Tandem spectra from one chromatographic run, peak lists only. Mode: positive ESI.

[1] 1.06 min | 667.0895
    261.1255 <5>
    461.7516 <4>
    540.0007 <4>
    554.9181 <4>
    621.9566 <10>
    622.0274 <100>
    623.0311 <12>
    623.1273 <5>

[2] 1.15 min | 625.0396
    393.9660 <4>
    455.9863 <4>
    475.9926 <4>
    477.9909 <7>
    540.0056 <15>
    558.0150 <4>
    622.0287 <100>
    623.0309 <25>

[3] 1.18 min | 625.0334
    477.9894 <5>
    540.0051 <15>
    558.0112 <4>
    622.0281 <100>
    623.0317 <25>

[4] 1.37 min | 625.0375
    393.9684 <4>
    475.9943 <4>
    477.9912 <5>
    540.0063 <14>
    558.0182 <3>
    622.0294 <100>
    623.0337 <28>

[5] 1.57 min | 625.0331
    455.9910 <4>
    475.9993 <4>
    477.9895 <6>
    540.0075 <13>
    541.0102 <3>
    558.0188 <5>
    622.0311 <100>
    623.0333 <28>

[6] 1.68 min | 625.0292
    393.9706 <4>
    455.9911 <3>
    475.9941 <4>
    477.9888 <5>
    540.0059 <14>
    541.0094 <3>
    558.0214 <3>
    622.0309 <100>
    623.0349 <28>

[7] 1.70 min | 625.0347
    455.9896 <3>
    475.9963 <4>
    477.9881 <6>
    540.0077 <15>
    558.0175 <5>
    622.0298 <100>
    623.0333 <28>

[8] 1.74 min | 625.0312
    393.9685 <3>
    475.9956 <3>
    477.9880 <7>
    540.0054 <15>
    558.0167 <4>
    622.0273 <100>
    623.0305 <27>

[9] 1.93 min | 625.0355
    393.9709 <5>
    455.9879 <5>
    475.9940 <4>
    477.9879 <6>
    540.0053 <19>
    541.0096 <4>
    558.0131 <5>
    622.0286 <100>
    623.0339 <26>

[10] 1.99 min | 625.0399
    393.9696 <4>
    455.9849 <5>
    475.9934 <3>
    477.9868 <7>
    540.0062 <13>
    558.0134 <4>
    622.0261 <100>
    623.0305 <30>

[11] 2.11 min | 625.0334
    393.9685 <3>
    477.9890 <6>
    540.0045 <15>
    558.0121 <4>
    622.0279 <100>
    623.0303 <27>

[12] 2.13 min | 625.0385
    393.9732 <4>
    455.9815 <4>
    475.9949 <3>
    477.9914 <7>
    540.0035 <17>
    541.0059 <4>
    558.0166 <5>
    622.0294 <100>
    623.0327 <26>

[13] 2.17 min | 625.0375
    393.9723 <6>
    455.9864 <4>
    475.9934 <4>
    477.9893 <7>
    540.0075 <16>
    541.0112 <4>
    558.0152 <4>
    622.0301 <100>
    623.0349 <27>

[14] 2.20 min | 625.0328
    393.9748 <4>
    415.9713 <3>
    455.9863 <3>
    477.9887 <6>
    540.0076 <14>
    558.0191 <4>
    622.0302 <100>
    623.0345 <28>

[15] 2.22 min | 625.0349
    393.9722 <3>
    477.9897 <5>
    540.0076 <15>
    541.0053 <3>
    558.0185 <4>
    622.0297 <100>
    623.0310 <24>

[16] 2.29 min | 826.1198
    132.0789 <4>
    146.0578 <7>
    159.0831 <4>
    188.0693 <70>
    189.0747 <8>
    205.0971 <35>
    206.1042 <6>
    425.9766 <3>
    477.9020 <4>
    621.9396 <11>
    622.0274 <100>
    623.0269 <13>
    624.0376 <6>
    723.0623 <4>

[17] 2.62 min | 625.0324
    393.9692 <5>
    413.9774 <3>
    455.9913 <3>
    475.9937 <3>
    477.9948 <5>
    540.0059 <15>
    541.0117 <3>
    558.0212 <5>
    622.0316 <100>
    623.0346 <28>

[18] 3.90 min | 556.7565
    110.0478 <6>
    136.0744 <17>
    166.0578 <9>
    205.1250 <7>
    226.0651 <6>
    235.1162 <19>
    237.1212 <100>
    238.1273 <15>
    257.1460 <6>
    265.0946 <5>
    265.1214 <23>
    295.0974 <5>
    346.0353 <5>
    382.1871 <9>
    383.1820 <8>
    400.1814 <6>
    400.8885 <5>
    493.2349 <7>
    499.2407 <5>
    508.2303 <7>
    545.2144 <5>

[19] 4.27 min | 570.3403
    86.0989 <7>
    104.1085 <37>
    109.0991 <7>
    127.0334 <6>
    133.9839 <5>
    184.0713 <100>
    185.0782 <10>
    185.1268 <6>
    186.1129 <6>
    195.0641 <6>
    208.0106 <6>
    252.1082 <6>
    253.1699 <6>
    297.1270 <6>
    305.1109 <7>
    333.0614 <8>
    344.1300 <6>
    452.2249 <7>
    515.1895 <8>
    535.3349 <7>
    552.3325 <6>
    553.3288 <7>
    560.1448 <6>

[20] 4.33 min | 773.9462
    337.2530 <3>
    462.2665 <24>
    463.2677 <8>
    480.2775 <100>
    481.2805 <35>
    482.2783 <7>
    498.2886 <25>
    499.2923 <9>
    516.2982 <9>
    517.3044 <4>

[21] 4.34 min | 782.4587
    126.0229 <3>
    462.2688 <14>
    463.2693 <3>
    480.1964 <4>
    480.2773 <100>
    481.2807 <31>
    482.2793 <8>
    483.2703 <4>
    498.2917 <40>
    499.2887 <9>
    500.2831 <3>
    516.2958 <17>
    517.2963 <7>
    533.3270 <6>
    538.2828 <14>

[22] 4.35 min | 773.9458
    126.0216 <8>
    337.2552 <4>
    355.2625 <3>
    462.2664 <25>
    463.2700 <8>
    480.2778 <100>
    481.2827 <31>
    482.2828 <10>
    498.2885 <29>
    499.2902 <10>
    500.2922 <4>
    516.3017 <9>

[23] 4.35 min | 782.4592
    155.0880 <4>
    266.9771 <4>
    318.1302 <5>
    337.2450 <6>
    462.2620 <30>
    463.2729 <8>
    464.2774 <8>
    480.2771 <100>
    481.2047 <4>
    481.2780 <49>
    482.2738 <17>
    498.2914 <50>
    499.2839 <13>
    500.2952 <6>
    514.2801 <4>
    516.2947 <20>
    517.3010 <6>
    518.2885 <7>
    520.2360 <6>
    533.3232 <16>
    534.3284 <5>
    535.3057 <4>
    538.2830 <23>
    539.2908 <5>
    554.2392 <8>
    573.2543 <4>
    757.2579 <4>

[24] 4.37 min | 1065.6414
    126.0224 <4>
    169.1320 <7>
    231.0915 <4>
    385.6966 <4>
    433.1941 <4>
    462.2623 <15>
    463.2794 <6>
    478.2581 <12>
    480.2285 <8>
    480.2758 <100>
    481.2874 <19>
    482.2789 <4>
    483.2859 <4>
    496.2700 <5>
    498.2863 <25>
    499.2915 <6>
    514.2948 <7>
    515.2663 <4>
    516.2866 <21>
    517.2987 <19>
    532.2972 <4>
    533.3259 <10>
    538.2796 <18>
    539.2971 <6>
    548.1916 <4>
    688.0003 <5>
    997.5056 <4>
    1031.5905 <16>
    1031.6642 <5>
    1032.5914 <9>
    1033.6122 <9>
    1047.5779 <4>

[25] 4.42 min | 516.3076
    105.0690 <8>
    126.0238 <100>
    145.1035 <14>
    147.1154 <13>
    149.1374 <11>
    159.1207 <19>
    161.1323 <19>
    173.1374 <14>
    175.1130 <13>
    175.1514 <12>
    177.1295 <18>
    183.1189 <8>
    185.0992 <13>
    185.1263 <8>
    189.1292 <13>
    199.1457 <13>
    208.0662 <11>
    211.1534 <10>
    213.1655 <14>
    215.1467 <12>
    217.1617 <14>
    225.1699 <8>
    229.1559 <9>
    239.1799 <8>
    241.1650 <8>
    293.2311 <9>
    319.2276 <8>
    319.2513 <11>
    320.2492 <8>
    325.2648 <8>
    335.2421 <18>
    337.2615 <18>
    353.2704 <8>
    355.2628 <10>
    460.2675 <10>
    462.2701 <8>

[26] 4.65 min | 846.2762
    126.0231 <6>
    194.0758 <3>
    227.1362 <3>
    254.2131 <4>
    260.1904 <4>
    310.1314 <3>
    319.2445 <5>
    337.2565 <25>
    338.2508 <5>
    340.1602 <4>
    359.1653 <3>
    370.1483 <3>
    462.2690 <100>
    463.1934 <4>
    463.2726 <24>
    464.2770 <15>
    465.2859 <5>
    480.2804 <24>
    481.2829 <18>
    482.2821 <5>
    498.2874 <23>
    499.2734 <4>
    499.3105 <4>
    516.3049 <24>
    517.3083 <4>
    533.3345 <7>
    534.3351 <4>
    538.2809 <6>
    554.2625 <8>
    575.2655 <3>
    646.1635 <3>
    803.9022 <5>
    812.9138 <4>

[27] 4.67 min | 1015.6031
    102.0641 <5>
    213.1643 <4>
    294.1773 <4>
    319.2435 <8>
    337.2502 <20>
    338.2662 <5>
    341.1553 <4>
    344.1979 <4>
    462.2703 <100>
    463.2724 <26>
    464.2841 <11>
    466.2809 <5>
    480.2830 <48>
    481.2856 <21>
    482.2797 <6>
    498.2296 <5>
    498.2938 <42>
    499.2916 <12>
    500.2130 <5>
    501.2912 <4>
    516.3046 <20>
    517.3148 <6>
    519.3196 <4>
    572.2986 <5>
    664.0745 <5>

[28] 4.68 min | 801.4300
    146.1060 <6>
    230.0941 <6>
    260.1076 <9>
    287.1111 <6>
    295.1956 <6>
    337.2563 <27>
    338.2535 <15>
    352.1528 <8>
    374.1754 <6>
    420.2456 <6>
    462.2692 <100>
    463.2680 <37>
    464.2675 <14>
    465.2746 <16>
    480.2754 <60>
    481.2848 <31>
    482.2804 <7>
    482.3191 <6>
    483.2692 <9>
    498.2346 <6>
    498.2901 <88>
    499.2273 <6>
    499.3044 <32>
    500.3057 <14>
    516.3082 <74>
    517.3085 <15>
    518.3207 <7>
    520.2595 <6>
    533.3234 <29>
    534.3335 <15>
    538.2745 <9>
    541.2682 <8>
    570.2344 <6>

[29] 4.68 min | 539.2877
    107.0894 <8>
    119.0850 <5>
    126.0244 <6>
    145.1017 <4>
    148.0041 <100>
    150.0020 <6>
    186.1089 <5>
    199.1480 <4>
    200.1500 <4>
    210.1417 <7>
    229.1531 <3>
    229.1806 <4>
    319.2490 <5>
    320.2417 <8>
    337.2498 <5>
    338.2567 <4>
    339.2586 <3>
    359.2408 <8>
    377.2565 <5>
    378.2449 <4>
    395.2594 <22>
    396.2553 <11>
    413.2679 <25>
    414.2753 <8>
    462.2742 <5>
    464.2765 <5>
    465.2713 <7>
    484.2542 <24>
    485.2490 <7>
    502.2605 <12>
    503.2241 <4>
    503.2635 <5>
    516.1882 <5>
    520.2682 <9>
    534.1948 <4>
    539.2821 <4>

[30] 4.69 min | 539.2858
    95.0798 <6>
    148.0046 <100>
    149.0148 <5>
    175.1117 <5>
    187.1472 <7>
    199.1556 <7>
    204.0039 <5>
    209.1291 <10>
    210.0751 <5>
    227.1418 <7>
    227.1672 <5>
    228.1782 <10>
    319.2469 <5>
    337.2595 <17>
    339.2582 <5>
    359.2284 <6>
    377.2428 <7>
    389.1711 <5>
    395.2518 <12>
    396.2535 <22>
    413.2690 <22>
    414.2688 <13>
    462.2733 <9>
    463.2748 <8>
    464.2795 <12>
    466.2661 <5>
    480.2193 <6>
    484.2514 <37>
    485.2420 <6>
    486.2578 <11>
    498.3920 <6>
    500.2128 <5>
    502.1999 <6>
    502.2609 <13>
    518.2117 <5>
    536.2346 <7>

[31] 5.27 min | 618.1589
    123.9965 <4>
    184.0729 <5>
    250.9043 <4>
    267.9607 <4>
    268.9199 <4>
    269.9417 <5>
    270.9716 <4>
    287.9522 <5>
    289.9451 <4>
    291.9405 <4>
    309.9647 <5>
    331.9505 <17>
    333.9422 <4>
    349.9726 <8>
    351.9601 <7>
    371.9664 <4>
    373.9690 <7>
    393.9742 <20>
    395.9694 <6>
    413.9801 <17>
    415.9782 <12>
    455.9884 <21>
    457.9880 <5>
    475.9977 <17>
    477.9970 <40>
    478.9767 <4>
    494.0196 <5>
    520.0059 <4>
    540.0079 <100>
    541.0188 <5>
    558.0208 <33>
    559.1472 <51>
    560.1583 <14>
    561.1438 <4>
    616.1638 <6>
    618.1561 <60>

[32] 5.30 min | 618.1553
    125.9929 <12>
    167.0228 <4>
    184.0720 <5>
    247.9945 <4>
    287.9579 <6>
    289.9392 <9>
    290.0039 <8>
    290.9290 <11>
    331.9492 <8>
    332.9920 <4>
    334.9366 <10>
    349.9611 <12>
    350.9492 <5>
    351.9662 <8>
    353.9578 <9>
    354.9468 <4>
    373.9605 <7>
    393.9684 <24>
    395.9733 <9>
    398.9611 <4>
    407.0965 <4>
    411.9846 <7>
    413.9761 <11>
    415.9747 <9>
    455.9867 <16>
    457.9771 <7>
    475.9901 <20>
    477.9899 <36>
    478.9597 <4>
    540.0043 <100>
    558.0151 <28>
    559.1385 <59>
    560.1392 <10>
    561.1328 <5>
    601.9969 <5>
    618.1587 <93>

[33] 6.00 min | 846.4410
    119.0852 <67>
    120.0899 <9>
    135.0802 <21>
    147.0641 <5>
    281.1374 <30>
    282.1413 <3>
    415.2108 <100>
    416.2145 <35>
    417.2210 <4>
    437.1890 <13>

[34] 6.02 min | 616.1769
    110.0728 <3>
    125.0599 <4>
    126.0256 <4>
    185.0846 <3>
    206.0994 <4>
    221.9944 <3>
    311.2568 <4>
    335.2168 <5>
    498.1530 <5>
    545.1465 <4>
    557.1196 <4>
    557.1635 <52>
    558.1613 <17>
    614.1689 <16>
    616.1764 <100>

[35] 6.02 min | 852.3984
    86.0937 <5>
    93.0690 <6>
    110.0708 <15>
    129.1020 <11>
    140.0697 <4>
    152.0722 <5>
    159.0880 <8>
    169.0759 <4>
    171.1087 <10>
    183.1341 <7>
    186.0869 <7>
    199.1879 <4>
    200.1406 <10>
    201.1066 <5>
    204.1293 <5>
    211.1250 <5>
    213.1373 <4>
    241.0799 <5>
    241.1053 <5>
    256.1274 <5>
    271.1404 <5>
    288.1404 <5>
    315.1289 <4>
    329.1775 <6>
    355.1988 <5>
    367.2027 <4>
    417.2197 <4>
    423.2389 <5>
    437.1409 <6>
    437.1935 <100>
    438.1956 <28>
    439.1926 <5>
    500.2778 <4>
    523.2947 <5>
    628.7643 <5>
    688.3851 <4>

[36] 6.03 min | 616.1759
    498.1558 <3>
    543.1452 <2>
    555.1667 <3>
    556.1684 <3>
    557.0526 <3>
    557.1626 <66>
    558.1678 <23>
    559.1794 <3>
    614.1804 <9>
    616.1796 <100>

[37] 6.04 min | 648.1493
    163.1516 <6>
    183.1084 <7>
    184.0736 <15>
    193.0957 <5>
    400.8868 <6>
    542.1358 <6>
    575.1202 <7>
    589.1337 <18>
    590.1383 <10>
    603.1599 <6>
    613.2012 <6>
    615.1726 <59>
    616.1696 <36>
    634.8604 <7>
    646.1503 <7>
    648.1527 <100>

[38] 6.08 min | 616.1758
    498.1458 <4>
    555.1650 <4>
    557.1613 <65>
    558.1658 <25>
    559.1674 <4>
    614.1775 <5>
    616.1748 <100>

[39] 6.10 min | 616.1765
    498.1539 <2>
    555.1694 <3>
    557.1626 <53>
    558.1655 <19>
    559.1692 <5>
    614.1807 <7>
    616.1752 <100>

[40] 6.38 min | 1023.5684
    184.0727 <41>
    269.2352 <4>
    337.2738 <32>
    338.2730 <3>
    361.2339 <4>
    361.2835 <7>
    460.2835 <17>
    461.2897 <6>
    478.2915 <100>
    479.2960 <27>
    480.3036 <7>
    482.3218 <6>
    500.2758 <5>
    502.2900 <18>
    503.3027 <4>
    520.2958 <3>
    520.3407 <25>
    521.3481 <4>
    522.3356 <3>
    524.2755 <4>
    526.2918 <6>
    544.3439 <20>
    545.3513 <8>
    546.2870 <9>
    547.2764 <3>

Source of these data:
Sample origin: Mus musculus
Instrument: maXis
Study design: Blood samples from antibiotic-treated mice were profiled by mass spectrometry.
Sample: method: maXis qTOF; material: blood
Title: Antibiotic Mice blood 2.11.19
Repository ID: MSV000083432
